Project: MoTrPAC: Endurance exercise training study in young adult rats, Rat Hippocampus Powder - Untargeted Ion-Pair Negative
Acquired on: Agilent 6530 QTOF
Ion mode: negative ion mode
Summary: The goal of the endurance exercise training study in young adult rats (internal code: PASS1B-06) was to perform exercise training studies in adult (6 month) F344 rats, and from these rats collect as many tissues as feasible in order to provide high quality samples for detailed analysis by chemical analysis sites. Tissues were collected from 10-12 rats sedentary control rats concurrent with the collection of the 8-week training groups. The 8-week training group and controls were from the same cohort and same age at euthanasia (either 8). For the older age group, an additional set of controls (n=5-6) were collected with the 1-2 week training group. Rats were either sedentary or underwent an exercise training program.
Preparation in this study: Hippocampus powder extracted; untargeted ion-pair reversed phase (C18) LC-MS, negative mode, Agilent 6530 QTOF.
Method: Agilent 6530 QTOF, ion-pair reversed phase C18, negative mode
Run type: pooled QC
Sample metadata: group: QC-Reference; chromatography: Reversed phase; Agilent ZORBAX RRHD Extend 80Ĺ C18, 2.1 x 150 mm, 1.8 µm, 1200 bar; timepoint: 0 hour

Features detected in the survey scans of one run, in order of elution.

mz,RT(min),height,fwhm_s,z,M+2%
635.276,16.41,1.4e3,9,1,-
804.499,16.41,1.1e3,5,-,-
954.252,16.41,1.0e3,23,-,-
720.253,16.41,9.7e2,13,-,-
556.248,16.43,3.3e3,8,1,-
553.274,16.43,2.8e3,7,-,-
719.522,16.43,2.1e3,6,1,-
386.328,16.43,1.9e3,5,-,-
489.178,16.43,1.6e3,5,-,-
913.584,16.43,1.5e3,6,1,-
562.197,16.43,1.3e3,8,-,-
468.286,16.43,1.2e3,17,-,-
596.393,16.44,3.6e3,10,1,13
390.311,16.44,2.1e3,26,-,-
854.302,16.44,1.5e3,7,-,-
1039.227,16.44,1.5e3,26,-,-
307.998,16.44,1.3e3,25,-,-
975.897,16.44,1.2e3,7,1,51
647.174,16.44,1.1e3,6,-,-
469.029,16.46,3.7e3,43,1,-
861.503,16.46,2.5e3,6,-,-
684.346,16.46,1.7e3,13,-,-
638.254,16.46,1.5e3,7,-,-
685.483,16.46,1.2e3,7,-,-
577.521,16.46,9.7e2,8,-,-
599.505,16.48,4.0e3,6,1,-
357.280,16.48,2.1e3,10,-,-
580.343,16.48,1.3e3,5,-,-
681.505,16.48,1.2e3,6,-,-
826.016,16.48,9.8e2,32,-,-
603.208,16.48,9.5e2,7,-,-
937.579,16.49,2.0e3,8,1,48
1122.996,16.49,1.9e3,42,-,-
396.147,16.49,1.9e3,42,-,-
937.879,16.49,1.3e3,9,-,-
684.481,16.49,1.3e3,9,-,-
769.325,16.49,1.1e3,6,-,-
310.973,16.49,1.0e3,9,-,-
518.232,16.51,3.6e3,6,-,-
561.486,16.51,3.4e3,6,1,-
439.203,16.51,3.0e3,5,-,-
539.505,16.51,2.7e3,6,1,-
316.921,16.51,2.6e3,43,-,-
515.260,16.51,2.5e3,6,-,-
521.206,16.51,1.9e3,6,-,-
524.182,16.51,1.4e3,4,-,-
938.881,16.51,1.3e3,10,-,-
493.327,16.51,1.2e3,20,-,-
597.262,16.51,1.1e3,5,-,-
484.278,16.51,1.0e3,49,-,-
547.468,16.51,1.0e3,7,-,-
401.899,16.53,3.4e3,41,-,-
474.978,16.53,3.3e3,40,-,-
600.235,16.53,1.8e3,6,-,-
643.490,16.53,1.5e3,5,-,-
762.976,16.53,1.4e3,23,-,-
312.172,16.54,1.9e3,14,-,-
1039.234,16.54,1.3e3,12,-,-
748.486,16.54,1.3e3,11,-,-
851.541,16.54,1.2e3,16,-,-
685.490,16.54,1.1e3,16,1,-
969.722,16.54,1.1e3,45,-,-
793.589,16.54,1.0e3,11,-,-
554.006,16.56,3.0e3,41,-,-
677.997,16.56,2.2e3,20,-,-
556.982,16.56,2.0e3,41,-,-
821.033,16.56,1.1e3,40,-,-
1054.701,16.56,1.0e3,39,-,-
554.348,16.56,1.0e3,15,-,-
636.010,16.58,2.4e3,15,-,-
459.329,16.58,2.3e3,7,-,-
231.943,16.58,2.2e3,37,-,-
736.056,16.58,1.2e3,19,-,-
566.101,16.58,1.1e3,33,-,-
568.316,16.58,1.0e3,38,-,-
848.562,16.58,9.9e2,9,-,-
513.992,16.59,2.3e3,41,-,-
934.515,16.59,1.9e3,33,-,-
496.316,16.59,1.4e3,8,-,-
491.323,16.59,1.3e3,20,-,-
695.846,16.59,1.1e3,16,-,-
847.952,16.59,1.1e3,18,-,-
896.978,16.59,1.0e3,37,-,-
571.372,16.61,2.3e3,9,1,-
868.063,16.61,2.2e3,41,-,-
1019.489,16.61,1.6e3,28,-,-
392.975,16.61,1.5e3,14,-,-
686.921,16.61,1.2e3,42,-,-
481.300,16.61,1.1e3,4,-,-
486.876,16.63,3.4e3,43,-,-
296.266,16.63,2.3e3,7,-,-
462.245,16.63,2.0e3,8,-,-
572.314,16.63,1.4e3,10,1,-
819.629,16.63,9.5e2,5,1,-
377.267,16.64,4.0e3,7,1,-
380.242,16.64,4.0e3,6,1,-
459.271,16.64,1.7e3,7,-,-
824.612,16.64,1.6e3,8,-,-
568.397,16.64,1.6e3,9,1,-
765.949,16.64,1.2e3,40,-,-
496.308,16.64,1.0e3,17,-,-
387.026,16.66,3.5e3,43,-,-
477.953,16.66,2.1e3,18,-,-
763.591,16.66,1.3e3,31,-,-
919.021,16.66,1.1e3,28,1,-
390.001,16.68,4.0e3,36,-,-
880.632,16.68,1.4e3,8,-,-
595.995,16.69,2.8e3,40,-,-
641.958,16.69,1.5e3,31,-,-
565.907,16.69,1.1e3,19,-,-
680.972,16.71,1.9e3,37,-,-
633.035,16.71,1.7e3,32,-,-
884.613,16.71,1.3e3,6,-,-
590.392,16.71,1.0e3,42,-,-
946.546,16.71,9.5e2,15,-,-
638.985,16.73,1.7e3,26,-,-
900.591,16.73,1.0e3,28,1,-
494.328,16.74,2.0e3,45,-,-
141.017,16.74,2.0e3,8,-,-
885.564,16.74,1.7e3,11,-,-
377.190,16.74,1.5e3,39,-,-
718.339,16.76,2.6e3,7,1,-
818.590,16.76,1.6e3,25,-,-
843.574,16.76,1.5e3,18,-,-
655.344,16.76,1.3e3,6,1,-
415.325,16.76,1.2e3,5,-,-
848.574,16.76,1.2e3,14,-,-
715.363,16.76,1.1e3,5,-,-
544.281,16.78,2.9e3,49,1,27
1146.201,16.78,2.3e3,8,1,-
480.926,16.78,1.4e3,14,-,-
759.999,16.78,1.2e3,12,-,-
333.280,16.79,3.4e3,11,1,-
1061.222,16.79,2.7e3,8,1,-
598.970,16.79,2.2e3,39,-,-
511.017,16.79,1.9e3,40,-,-
675.024,16.79,1.5e3,42,-,-
683.946,16.81,1.9e3,11,-,-
418.257,16.81,1.1e3,9,-,-
877.557,16.81,1.1e3,26,-,-
415.282,16.81,1.1e3,6,-,-
720.987,16.81,1.1e3,11,-,-
904.464,16.81,1.0e3,11,-,-
792.586,16.83,2.9e3,29,-,-
516.967,16.83,1.8e3,39,-,-
562.930,16.83,1.1e3,39,-,-
917.279,16.83,1.1e3,6,-,-
935.516,16.83,1.0e3,22,-,-
451.247,16.83,9.7e2,4,-,-
417.328,16.83,9.5e2,6,-,-
706.550,16.84,1.3e3,17,1,-
659.377,16.84,1.2e3,8,-,-
942.593,16.84,1.2e3,14,-,-
795.553,16.84,1.1e3,31,-,-
369.300,16.84,1.1e3,6,-,-
742.647,16.84,9.7e2,14,-,-
788.550,16.84,9.5e2,14,-,-
662.352,16.86,3.1e3,7,-,-
865.588,16.86,2.8e3,16,1,-
823.614,16.86,2.6e3,32,-,-
626.548,16.86,1.7e3,14,-,-
747.329,16.86,1.2e3,8,1,-
768.926,16.86,1.2e3,7,-,-
832.307,16.86,1.2e3,8,1,-
225.995,16.86,1.1e3,27,-,-
495.139,16.86,1.1e3,36,-,-
431.989,16.86,1.0e3,27,-,-
1139.676,16.86,9.8e2,35,-,-
811.599,16.88,3.7e3,25,-,-
652.597,16.88,1.7e3,14,-,-
413.329,16.88,1.6e3,13,-,-
340.208,16.88,1.5e3,10,-,-
718.013,16.88,1.3e3,37,-,-
1104.467,16.88,1.1e3,34,1,-
1002.262,16.88,9.8e2,6,-,-
762.584,16.89,3.5e3,31,-,-
843.561,16.89,3.1e3,14,-,-
741.648,16.89,1.5e3,10,1,-
484.277,16.89,1.4e3,16,-,-
1054.225,16.89,1.4e3,4,-,-
791.518,16.89,9.6e2,13,-,-
613.383,16.91,3.1e3,6,-,-
804.638,16.91,2.9e3,19,-,-
846.567,16.91,2.5e3,10,-,-
847.575,16.91,2.3e3,17,-,-
735.512,16.91,2.0e3,15,-,-
821.564,16.91,2.0e3,21,-,-
593.021,16.91,1.9e3,42,-,-
824.606,16.91,1.7e3,33,1,-
399.322,16.91,1.2e3,22,-,-
519.940,16.91,1.1e3,28,-,-
1118.508,16.91,1.1e3,9,-,-
956.640,16.91,1.0e3,14,-,-
723.962,16.91,9.6e2,40,-,-
849.537,16.93,3.7e3,25,1,-
805.630,16.93,3.5e3,23,-,-
551.032,16.93,2.7e3,31,-,-
880.635,16.93,2.7e3,11,1,-
948.553,16.93,2.6e3,10,1,-
746.616,16.93,2.0e3,11,-,-
